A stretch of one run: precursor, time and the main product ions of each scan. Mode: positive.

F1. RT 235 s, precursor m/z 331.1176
213.1272 285 | 223.1115 160 | 225.0907 197 | 226.0980 143 | 229.1218 121 | 239.1063 786 | 240.1102 87 | 241.1219 999 | 242.1250 106 | 257.1170 112 | 267.1012 259 | 285.1116 159 | 286.0830 124 | 301.1069 97.

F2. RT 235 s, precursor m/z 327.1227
95.0495 109 | 137.0597 168 | 163.0751 62 | 216.0652 139 | 239.1064 789 | 240.1103 88 | 251.1064 72 | 264.0779 224 | 267.1013 768 | 268.1084 422 | 280.0728 395 | 295.0962 999 | 296.0997 135 | 299.1273 304.

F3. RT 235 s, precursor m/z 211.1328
55.0549 208 | 67.0548 231 | 79.0547 221 | 81.0340 999 | 81.0703 316 | 83.0496 419 | 83.0859 389 | 91.0546 256 | 95.0495 342 | 105.0701 212 | 119.0856 219 | 147.1167 184 | 157.1011 186 | 193.1221 193.

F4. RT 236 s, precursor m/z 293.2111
55.0549 259 | 67.0548 248 | 79.0547 206 | 81.0703 389 | 83.0859 206 | 93.0702 247 | 95.0495 999 | 95.0858 290 | 107.0857 252 | 119.0856 224 | 149.0960 234 | 151.1116 372 | 163.1115 428 | 293.2104 867.

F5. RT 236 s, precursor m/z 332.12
211.1109 94 | 213.1272 307 | 214.1307 105 | 223.1115 165 | 226.0984 153 | 239.1064 796 | 240.1099 285 | 241.1220 999 | 242.1253 362 | 257.1167 127 | 267.1013 262 | 268.1047 104 | 285.1120 105 | 286.0832 154.

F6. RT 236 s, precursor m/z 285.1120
211.1114 186 | 213.1269 132 | 215.0712 160 | 215.1062 419 | 225.0909 162 | 226.0984 148 | 229.1221 319 | 239.1064 809 | 242.0932 162 | 243.1013 243 | 257.1169 999 | 267.1012 583 | 270.0884 191 | 285.1118 998.

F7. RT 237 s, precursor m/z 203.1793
81.0704 228 | 93.0703 139 | 95.0859 562 | 105.0702 303 | 107.0858 331 | 109.1014 431 | 119.0857 480 | 121.1013 191 | 123.1170 86 | 133.1012 311 | 147.1168 529 | 161.1324 229 | 175.1481 210 | 203.1794 999.

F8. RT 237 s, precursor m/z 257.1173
167.0854 43 | 193.1012 127 | 196.0882 55 | 211.0757 93 | 211.1117 999 | 212.1151 123 | 229.0499 40 | 229.1222 60 | 239.0716 49 | 239.1066 527 | 240.1100 73 | 241.0859 40 | 242.0926 36 | 257.1165 136.

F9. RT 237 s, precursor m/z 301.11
213.0910 454 | 226.0968 74 | 227.1066 73 | 241.0859 999 | 242.0916 181 | 255.1017 306 | 256.1082 132 | 257.1166 87 | 258.0886 378 | 270.0886 229 | 273.1121 431 | 286.0835 867 | 287.0868 97 | 301.1068 373.

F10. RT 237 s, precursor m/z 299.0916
69.0342 250 | 197.0963 212 | 201.0548 582 | 211.0755 497 | 215.0343 158 | 216.0420 237 | 225.0911 777 | 231.0291 322 | 239.0703 299 | 239.1066 351 | 245.0448 170 | 253.0860 999 | 255.1015 299 | 257.0809 393.

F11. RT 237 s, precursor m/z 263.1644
67.0549 82 | 69.0705 80 | 81.0704 100 | 93.0703 73 | 95.0859 89 | 107.0858 60 | 119.0857 64 | 123.0443 999 | 133.1013 127 | 135.1170 61 | 147.0804 106 | 147.1169 74 | 161.0961 89 | 189.1636 70.

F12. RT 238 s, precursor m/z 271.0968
67.0549 130 | 109.1016 175 | 197.0966 113 | 201.0909 178 | 215.1068 152 | 225.0911 789 | 226.0948 91 | 229.0863 67 | 242.1250 62 | 243.0660 122 | 243.1016 231 | 253.0859 392 | 256.0731 176 | 271.0963 999.

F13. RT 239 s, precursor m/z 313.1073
69.0340 183 | 215.0701 999 | 215.1035 148 | 224.0827 175 | 225.0907 484 | 239.1063 537 | 252.0778 159 | 253.0858 218 | 254.0933 169 | 267.1013 834 | 269.1162 195 | 271.0960 392 | 285.1118 434 | 313.1067 236.

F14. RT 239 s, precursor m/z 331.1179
213.1273 291 | 215.0702 148 | 223.1113 167 | 226.0985 180 | 229.1218 114 | 239.1063 769 | 241.1219 999 | 242.1251 125 | 243.1011 163 | 257.1169 190 | 267.1013 321 | 269.1166 205 | 285.1117 154 | 286.0841 117.

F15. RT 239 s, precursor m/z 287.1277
209.0958 40 | 223.1116 38 | 226.0982 63 | 241.1220 920 | 242.1254 109 | 269.1169 999 | 270.1202 122 | 287.1273 59.

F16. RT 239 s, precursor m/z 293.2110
67.0549 179 | 71.0861 247 | 81.0703 208 | 93.0703 165 | 95.0495 328 | 95.0858 270 | 99.0808 142 | 107.0858 153 | 109.1014 144 | 119.0857 128 | 133.1010 128 | 151.1116 999 | 165.1274 139 | 293.2106 512.

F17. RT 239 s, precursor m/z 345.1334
73.0654 113 | 197.0959 138 | 215.0702 297 | 225.0908 619 | 226.0978 189 | 253.0858 482 | 254.0928 183 | 257.1170 396 | 267.1012 336 | 270.0882 180 | 271.0961 999 | 285.1118 520 | 286.1189 267 | 345.1330 987.

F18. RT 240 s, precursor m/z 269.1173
209.0961 103 | 210.1036 80 | 223.1116 83 | 226.0988 161 | 241.1222 999 | 242.1255 122 | 254.0935 70 | 269.1171 450.

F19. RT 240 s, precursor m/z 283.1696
107.0859 43 | 121.0649 516 | 122.0682 31 | 123.0805 25 | 149.0961 65 | 161.0961 28 | 171.0804 46 | 175.1116 27 | 185.0962 39 | 199.1116 42 | 227.1066 44 | 241.1220 43 | 255.1015 31 | 283.1691 999.

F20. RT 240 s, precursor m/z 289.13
210.0995 50 | 211.1068 33 | 224.1152 41 | 227.1022 63 | 241.1222 116 | 242.1256 979 | 243.1283 200 | 255.0970 32 | 270.1204 999 | 271.1231 274.

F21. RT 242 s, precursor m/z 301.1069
83.0496 71 | 212.0825 60 | 227.1064 609 | 241.0857 187 | 241.1222 129 | 255.1013 999 | 256.1067 233 | 270.0894 74 | 273.1117 383 | 283.0598 196 | 283.0962 87 | 284.1026 66 | 286.0833 430 | 301.1069 248.

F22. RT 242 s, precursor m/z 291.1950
67.0548 463 | 79.0546 571 | 81.0703 914 | 93.0703 561 | 95.0859 507 | 105.0701 432 | 107.0857 527 | 109.0650 428 | 117.0700 461 | 119.0856 999 | 131.0854 539 | 135.0802 762 | 145.1011 733 | 147.0802 812.

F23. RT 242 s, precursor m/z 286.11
209.0958 42 | 223.1114 37 | 226.0986 53 | 241.1220 882 | 253.0729 104 | 269.1169 999 | 271.0826 263 | 286.1069 300.

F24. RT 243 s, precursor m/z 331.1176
213.1272 272 | 223.1115 188 | 225.0905 137 | 226.0980 134 | 229.1216 143 | 239.1063 833 | 241.1220 999 | 243.0650 215 | 244.0726 426 | 257.1169 189 | 267.1011 241 | 271.0961 217 | 285.1115 198 | 286.0841 131.

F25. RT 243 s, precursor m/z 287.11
209.0958 38 | 223.1114 36 | 226.0990 52 | 241.1222 874 | 242.1254 88 | 253.0732 133 | 269.1171 999 | 270.1202 112 | 271.0833 301 | 272.0869 95 | 287.1109 86.

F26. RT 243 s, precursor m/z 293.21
67.0548 324 | 71.0860 330 | 81.0703 358 | 93.0702 352 | 95.0858 458 | 97.1014 318 | 107.0857 531 | 109.1013 298 | 119.0856 368 | 133.1012 502 | 147.1167 418 | 149.0960 754 | 151.1115 304 | 275.2001 999.

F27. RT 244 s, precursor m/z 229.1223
171.0802 47 | 174.0672 39 | 179.0853 60 | 187.0752 49 | 188.0830 391 | 189.0901 118 | 197.0959 152 | 198.1035 95 | 199.0748 47 | 201.0908 136 | 211.1115 104 | 214.0986 391 | 215.1020 47 | 229.1221 999.

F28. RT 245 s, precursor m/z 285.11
215.1065 74 | 226.0995 39 | 229.1221 43 | 239.1067 200 | 242.0939 64 | 253.0731 204 | 257.1171 999 | 258.1204 110 | 270.0727 33 | 271.0836 608 | 285.1120 226.

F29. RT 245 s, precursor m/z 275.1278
188.0830 360 | 189.0904 127 | 214.0983 34 | 229.1221 999 | 230.1255 112 | 275.1275 99.

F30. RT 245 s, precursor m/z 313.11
69.0341 98 | 215.0702 580 | 225.0907 420 | 226.0965 92 | 239.1065 367 | 241.1220 275 | 252.0774 93 | 253.0857 238 | 254.0931 139 | 267.1013 496 | 269.1169 999 | 270.1208 215 | 271.0962 233 | 285.1117 140.

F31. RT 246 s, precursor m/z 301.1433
201.0907 83 | 223.1115 199 | 227.1426 147 | 237.1273 113 | 240.1141 217 | 241.0855 122 | 241.1209 96 | 255.1015 211 | 255.1374 999 | 256.1407 106 | 268.1090 534 | 273.1119 120 | 283.1325 538 | 301.1428 343.

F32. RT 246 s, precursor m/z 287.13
209.0959 76 | 226.0984 69 | 227.1061 68 | 241.1220 999 | 242.1255 125 | 245.1169 41 | 253.0729 46 | 255.1012 229 | 258.1201 95 | 269.1169 549 | 270.1203 63 | 271.0830 100 | 272.0637 63 | 287.1271 100.

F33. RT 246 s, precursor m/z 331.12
213.1268 171 | 215.1065 117 | 223.1114 102 | 225.0906 999 | 226.0966 162 | 229.1216 97 | 239.1063 482 | 241.1219 621 | 253.0856 358 | 255.1013 353 | 267.1012 167 | 271.0960 307 | 273.1114 229 | 285.1117 267.

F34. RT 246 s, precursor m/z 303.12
188.0830 290 | 189.0894 102 | 224.1147 76 | 229.1220 999 | 230.1256 125 | 241.1190 96 | 243.0649 111 | 243.1377 102 | 256.1405 354 | 257.1165 140 | 257.1444 75 | 261.1483 67 | 269.1122 199 | 284.1361 194.

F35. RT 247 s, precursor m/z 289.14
188.0830 41 | 202.0985 99 | 203.1061 36 | 229.0851 40 | 229.1221 999 | 230.1254 98 | 242.1254 180 | 243.1382 192 | 270.1204 44.

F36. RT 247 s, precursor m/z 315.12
225.0905 39 | 226.0943 163 | 227.1071 142 | 241.1219 73 | 253.0856 59 | 254.0891 305 | 255.1012 999 | 256.1041 113 | 269.1168 221 | 270.1201 39 | 282.0839 157 | 283.0865 49 | 286.1156 49 | 287.1274 352.

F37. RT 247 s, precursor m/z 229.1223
109.1014 58 | 171.0805 50 | 173.0961 44 | 179.0852 70 | 187.0751 58 | 188.0830 388 | 189.0904 121 | 197.0959 169 | 198.1035 98 | 199.0743 50 | 201.0907 148 | 211.1116 107 | 214.0986 369 | 229.1220 999.

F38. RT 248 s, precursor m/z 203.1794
69.0705 103 | 81.0703 194 | 95.0858 380 | 105.0701 414 | 107.0857 235 | 109.1013 314 | 119.0856 425 | 121.1012 213 | 123.1169 79 | 133.1011 419 | 147.1167 959 | 148.1199 84 | 161.1323 296 | 203.1793 999.

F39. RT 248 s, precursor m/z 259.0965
189.0907 45 | 200.0829 62 | 213.0907 161 | 215.0738 54 | 215.1063 418 | 216.1097 52 | 241.0855 939 | 242.0890 117 | 259.0961 999.

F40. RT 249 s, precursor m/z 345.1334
226.0982 33 | 241.1219 55 | 257.1169 112 | 267.1013 90 | 285.1118 999 | 286.1152 122.

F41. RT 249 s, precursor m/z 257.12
171.0803 130 | 193.1010 156 | 197.0958 91 | 200.0831 286 | 201.0900 83 | 211.1116 747 | 212.1160 114 | 213.1272 170 | 215.0709 501 | 215.1063 999 | 216.1099 119 | 229.0860 87 | 239.1065 274 | 257.1170 554.

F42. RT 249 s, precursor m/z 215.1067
159.0804 47 | 169.1013 28 | 187.0753 37 | 187.1114 107 | 188.0828 26 | 197.0959 164 | 198.0996 24 | 200.0830 742 | 201.0862 77 | 205.0857 24 | 215.1064 999.

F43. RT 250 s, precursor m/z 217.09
113.9638 32 | 121.0649 50 | 143.0855 30 | 147.0804 63 | 161.0959 99 | 171.0803 999 | 172.0837 93 | 173.0957 39 | 175.0753 77 | 189.0909 57 | 199.0753 486 | 200.0786 58 | 201.0864 57 | 217.0861 173.

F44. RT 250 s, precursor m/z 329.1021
197.0959 250 | 199.1114 167 | 213.0908 261 | 216.0654 338 | 227.1065 426 | 229.1220 202 | 231.1010 168 | 241.0858 321 | 255.1013 999 | 256.1045 124 | 257.1168 203 | 265.1584 191 | 273.1118 690 | 283.0962 190.

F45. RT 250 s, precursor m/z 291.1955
55.0549 543 | 67.0548 725 | 79.0547 606 | 81.0703 999 | 83.0858 544 | 93.0704 719 | 95.0858 777 | 107.0855 744 | 119.0855 930 | 135.0801 565 | 145.1010 688 | 147.0802 698 | 273.1837 642 | 291.1942 923.

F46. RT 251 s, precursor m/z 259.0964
189.0902 42 | 200.0824 64 | 213.0907 167 | 215.0739 54 | 215.1062 428 | 216.1096 66 | 241.0854 996 | 242.0458 39 | 242.0889 109 | 259.0960 999.

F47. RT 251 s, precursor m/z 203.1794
69.0704 113 | 81.0703 280 | 93.0701 123 | 95.0858 501 | 105.0701 369 | 107.0857 267 | 109.1013 389 | 119.0856 327 | 121.1011 210 | 123.1168 101 | 133.1010 402 | 147.1166 759 | 161.1323 258 | 203.1791 999.

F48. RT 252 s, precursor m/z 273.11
188.0829 58 | 195.0798 33 | 199.1118 30 | 203.1066 37 | 212.0829 49 | 227.1063 765 | 228.1096 77 | 229.1218 112 | 245.1168 252 | 255.1011 999 | 256.1046 119 | 273.1116 483.

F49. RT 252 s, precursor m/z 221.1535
79.0546 372 | 81.0703 493 | 93.0702 999 | 95.0495 409 | 95.0858 463 | 105.0701 413 | 107.0857 925 | 109.1013 281 | 119.0855 408 | 121.1011 244 | 147.1167 228 | 161.1322 501 | 203.1792 317 | 221.1534 585.

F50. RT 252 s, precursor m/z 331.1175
199.1113 57 | 213.1272 100 | 217.0864 59 | 217.1220 999 | 218.1251 79 | 239.1063 225 | 241.1220 305 | 243.1011 82 | 244.1091 69 | 257.0807 140 | 257.1160 54 | 267.1012 87 | 285.1111 57 | 331.1169 152.

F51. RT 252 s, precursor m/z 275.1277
105.0700 88 | 133.1010 97 | 147.1166 131 | 171.0800 114 | 188.0828 209 | 189.0902 101 | 199.0750 107 | 211.1114 182 | 215.1062 275 | 217.0855 157 | 229.1220 999 | 230.1253 135 | 256.1044 131 | 257.1170 127.

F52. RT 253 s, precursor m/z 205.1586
93.0702 305 | 95.0858 349 | 105.0701 350 | 107.0856 432 | 113.9638 283 | 119.0856 287 | 121.1013 485 | 135.1166 378 | 145.1010 442 | 147.1167 711 | 149.0959 367 | 159.1167 757 | 187.1478 742 | 205.1584 999.

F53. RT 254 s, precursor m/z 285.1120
225.0908 90 | 239.1064 639 | 241.0851 241 | 242.0901 68 | 253.0858 146 | 254.0934 443 | 256.1049 93 | 257.1157 82 | 267.1013 939 | 268.1048 124 | 269.0805 148 | 270.0881 984 | 271.0914 116 | 285.1114 999.

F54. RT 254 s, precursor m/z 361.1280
188.0830 91 | 215.0700 145 | 229.1221 347 | 239.1064 182 | 241.0855 232 | 255.1013 378 | 256.1073 90 | 257.1168 264 | 267.1013 85 | 273.0755 714 | 273.1115 464 | 283.0961 182 | 301.1067 999 | 302.1101 118.

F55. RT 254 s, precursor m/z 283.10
240.0779 261 | 241.0853 283 | 255.1013 999 | 256.1046 110 | 269.0805 224 | 283.0962 301.

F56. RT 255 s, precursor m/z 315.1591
99.0808 120 | 119.0857 95 | 135.0804 97 | 201.0909 977 | 227.1428 326 | 241.1586 169 | 245.0807 245 | 251.1428 129 | 255.1013 114 | 269.1533 999 | 270.1569 116 | 271.1691 195 | 287.1635 121 | 315.1587 265.

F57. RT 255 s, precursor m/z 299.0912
215.1067 55 | 243.1014 212 | 256.0729 147 | 271.0963 999 | 272.0998 106 | 299.0913 236.

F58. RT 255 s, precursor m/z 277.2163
67.0548 552 | 79.0548 452 | 81.0703 771 | 93.0702 892 | 95.0859 646 | 105.0702 326 | 107.0858 692 | 109.1015 375 | 121.1013 619 | 133.1012 343 | 135.1168 623 | 137.0597 999 | 147.1165 315 | 277.2163 531.

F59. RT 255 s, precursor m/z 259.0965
189.0908 62 | 200.0828 82 | 213.0909 230 | 215.0703 44 | 215.1065 395 | 216.1101 53 | 241.0857 999 | 242.0890 125 | 243.0650 68 | 259.0963 632.

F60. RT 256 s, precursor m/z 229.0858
67.0548 27 | 109.1014 38 | 159.0804 32 | 173.0958 82 | 183.0803 228 | 184.0841 27 | 186.0673 62 | 188.0826 32 | 201.0908 614 | 202.0942 65 | 211.0751 73 | 214.0623 164 | 214.0966 33 | 229.0857 999.

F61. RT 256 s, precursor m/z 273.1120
227.1063 208 | 229.1220 69 | 255.1012 999 | 256.1045 108 | 273.1116 477.

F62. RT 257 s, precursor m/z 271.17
95.0859 124 | 111.0806 282 | 147.0803 356 | 159.0803 332 | 171.0803 238 | 173.0959 999 | 185.0960 183 | 187.1116 238 | 197.0959 210 | 211.1115 152 | 229.1220 158 | 253.1585 187 | 257.0804 100 | 271.1685 134.

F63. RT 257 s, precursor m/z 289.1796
83.0859 118 | 119.0856 102 | 121.0649 78 | 135.0802 74 | 147.0803 437 | 159.0804 178 | 161.0959 164 | 163.0753 169 | 171.0803 68 | 173.0960 330 | 187.1115 85 | 215.1067 91 | 229.1228 127 | 289.1794 999.

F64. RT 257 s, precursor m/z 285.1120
226.0979 76 | 239.1064 387 | 241.0849 156 | 242.0912 83 | 253.0858 93 | 254.0931 247 | 256.1043 87 | 257.1170 244 | 267.1012 560 | 268.1046 80 | 269.0805 97 | 270.0881 616 | 271.0911 67 | 285.1115 999.

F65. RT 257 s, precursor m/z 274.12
227.1064 240 | 228.1098 60 | 229.1222 81 | 255.1013 999 | 256.1045 305 | 257.0802 37.

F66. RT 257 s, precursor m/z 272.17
111.0806 71 | 147.0802 89 | 159.0802 84 | 171.0802 57 | 173.0959 245 | 174.0993 70 | 185.0959 43 | 187.1116 55 | 197.0961 46 | 227.1064 202 | 229.1222 98 | 253.1584 36 | 255.1013 999 | 257.0802 42.

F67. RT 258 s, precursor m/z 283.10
169.1010 31 | 240.0777 271 | 241.0852 130 | 255.1012 999 | 256.1046 108 | 269.0804 106 | 283.0962 274.

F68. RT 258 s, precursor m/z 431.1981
114.0915 32 | 195.0914 108 | 220.0867 999 | 221.0900 104 | 237.1131 217 | 313.1443 530 | 314.1480 77 | 431.1974 910.

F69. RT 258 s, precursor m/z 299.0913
135.1166 46 | 215.1059 67 | 217.1218 52 | 225.0909 56 | 239.1065 68 | 243.1011 189 | 253.0851 42 | 255.1013 130 | 256.0729 163 | 256.1070 43 | 257.0789 44 | 271.0960 999 | 272.0995 126 | 299.0913 273.

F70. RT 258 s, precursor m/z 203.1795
69.0704 150 | 81.0703 398 | 95.0858 610 | 105.0700 581 | 107.0857 223 | 109.1013 542 | 119.0856 547 | 121.1012 202 | 123.1170 119 | 133.1010 570 | 147.1166 978 | 161.1322 372 | 175.1478 124 | 203.1793 999.

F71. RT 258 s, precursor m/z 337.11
234.0667 52 | 245.0598 80 | 273.0541 329 | 274.0618 999 | 275.0662 138 | 277.0861 51 | 289.0492 165 | 290.0569 875 | 291.0619 136 | 294.0879 218 | 305.0800 207 | 307.0595 165 | 309.1114 77 | 322.0830 193.

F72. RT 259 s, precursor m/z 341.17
71.0497 110 | 225.1271 95 | 235.1119 34 | 253.1221 999 | 254.1251 114 | 271.1324 100 | 326.0789 33.

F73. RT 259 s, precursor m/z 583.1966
114.0914 128 | 201.0911 214 | 213.0906 107 | 214.0985 999 | 255.1024 108 | 291.0661 210 | 449.1723 264 | 459.1582 125 | 462.1432 106 | 463.1507 244 | 477.1697 425 | 490.1405 108 | 505.1661 648 | 523.1728 234.

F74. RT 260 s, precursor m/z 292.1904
55.0549 66 | 69.0705 46 | 81.0703 52 | 93.0702 49 | 97.1015 123 | 123.0315 44 | 154.0498 999 | 155.0535 44 | 162.0548 70 | 168.0655 258 | 182.0813 70 | 196.0968 256 | 222.1123 137 | 292.1906 242.

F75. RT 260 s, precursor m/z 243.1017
149.0595 55 | 172.0882 267 | 173.0960 146 | 184.0881 52 | 187.1116 278 | 188.0701 93 | 197.0961 165 | 200.0832 154 | 201.0909 389 | 215.1066 999 | 216.1098 105 | 225.0909 323 | 228.0780 112 | 243.1015 694.

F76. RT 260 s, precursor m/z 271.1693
95.0859 155 | 109.1013 169 | 111.0807 207 | 147.0802 299 | 159.0803 999 | 171.0803 176 | 173.0959 755 | 185.0958 192 | 197.0960 157 | 211.1118 188 | 225.0913 161 | 243.1012 150 | 253.1584 186 | 271.1689 642.

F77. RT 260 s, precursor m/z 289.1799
55.0549 73 | 57.0342 210 | 67.0547 76 | 79.0547 68 | 81.0704 78 | 107.0857 69 | 119.0856 110 | 135.0804 99 | 147.0800 102 | 159.0803 284 | 161.0961 68 | 233.1535 78 | 271.1690 143 | 289.1794 999.

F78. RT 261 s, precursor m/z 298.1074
187.0625 164 | 215.0575 999 | 216.0651 783 | 217.0684 64 | 228.0651 133 | 240.0650 40 | 255.1022 36 | 269.1165 33 | 270.1128 84 | 271.0958 65 | 280.0966 38 | 298.1073 122.

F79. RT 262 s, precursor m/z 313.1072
69.0340 170 | 215.0700 999 | 215.1060 167 | 224.0832 169 | 225.0906 530 | 239.1065 616 | 253.0852 362 | 254.0931 165 | 267.1011 920 | 269.1171 360 | 270.0879 310 | 271.0958 577 | 285.1117 750 | 313.1060 535.

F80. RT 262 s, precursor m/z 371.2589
69.0704 208 | 81.0704 384 | 93.0702 219 | 95.0858 315 | 107.0857 237 | 123.1169 287 | 133.1010 514 | 135.1169 271 | 307.2417 588 | 317.2270 229 | 325.2528 349 | 335.2361 478 | 353.2470 999 | 371.2571 473.

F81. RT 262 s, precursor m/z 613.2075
222.1037 112 | 223.1114 142 | 239.1060 120 | 250.0992 84 | 251.1065 176 | 252.1142 264 | 257.0807 273 | 267.1011 651 | 268.1077 242 | 269.1160 156 | 282.1247 999 | 283.1288 182 | 285.0753 183 | 489.1714 98.

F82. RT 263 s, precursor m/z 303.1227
60.0451 74 | 187.1119 132 | 193.0494 177 | 199.1117 103 | 202.0989 82 | 215.1065 105 | 227.1064 113 | 229.1222 613 | 241.2357 78 | 257.1169 999 | 258.1199 116 | 259.1323 66 | 271.0601 75 | 285.1117 418.

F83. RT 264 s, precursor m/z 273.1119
227.1064 190 | 229.1221 66 | 255.1013 999 | 256.1046 122 | 273.1117 552.

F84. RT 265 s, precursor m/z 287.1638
95.0857 92 | 147.0802 201 | 159.0802 50 | 163.0751 52 | 171.0801 259 | 173.0959 68 | 175.1115 84 | 185.0958 79 | 187.1114 596 | 188.1148 53 | 191.0699 60 | 241.1583 999 | 242.1614 116 | 269.0802 65.

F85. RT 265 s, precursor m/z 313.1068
81.0702 49 | 95.0860 46 | 215.0699 178 | 225.0908 171 | 239.1062 119 | 253.0855 196 | 253.1210 64 | 267.1010 190 | 269.1162 68 | 270.0884 466 | 271.0945 168 | 285.1117 999 | 286.1144 130 | 313.1065 680.

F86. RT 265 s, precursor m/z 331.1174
193.0493 328 | 199.1115 457 | 225.0907 999 | 227.1063 527 | 229.0858 373 | 239.1064 264 | 241.1225 309 | 243.1013 417 | 253.0859 807 | 270.0883 463 | 271.0963 458 | 273.0758 257 | 281.0808 373 | 285.1116 967.

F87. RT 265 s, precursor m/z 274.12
227.1064 219 | 228.1098 57 | 229.1223 66 | 255.1013 999 | 256.1046 304.

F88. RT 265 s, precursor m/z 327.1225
239.1063 999 | 240.1099 117 | 253.1223 91 | 267.1012 374 | 268.1060 59 | 281.1165 40 | 284.1040 73 | 295.0962 228 | 299.1275 168 | 312.0990 66 | 327.1222 208.

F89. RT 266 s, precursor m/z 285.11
209.0957 33 | 215.0701 71 | 225.0907 30 | 226.0985 251 | 227.1024 27 | 229.1219 77 | 239.1063 104 | 241.1220 157 | 242.0934 74 | 257.1169 469 | 258.1204 51 | 267.1013 32 | 270.0879 28 | 285.1117 999.

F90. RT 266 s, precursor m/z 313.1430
238.0982 38 | 253.1219 999 | 254.1254 125 | 269.1168 53 | 270.1222 47 | 281.1167 394 | 282.1240 331 | 283.0957 85 | 283.1280 39 | 298.1194 527 | 299.1227 73 | 313.1422 78.

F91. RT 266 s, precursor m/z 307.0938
67.0546 50 | 69.0704 50 | 81.0701 97 | 93.0700 112 | 95.0856 155 | 107.0855 90 | 119.0852 86 | 121.1009 83 | 131.0851 80 | 133.1010 101 | 163.1112 76 | 261.1843 89 | 289.1782 50 | 307.0935 999.

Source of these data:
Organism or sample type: Euphorbiaceae
Acquired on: Q-Exactive Plus
Preparation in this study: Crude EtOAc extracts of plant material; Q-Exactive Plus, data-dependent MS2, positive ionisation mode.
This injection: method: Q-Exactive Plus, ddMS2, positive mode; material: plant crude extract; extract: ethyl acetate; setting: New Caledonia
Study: New Caledonian Euphorbiaceae part1
MassIVE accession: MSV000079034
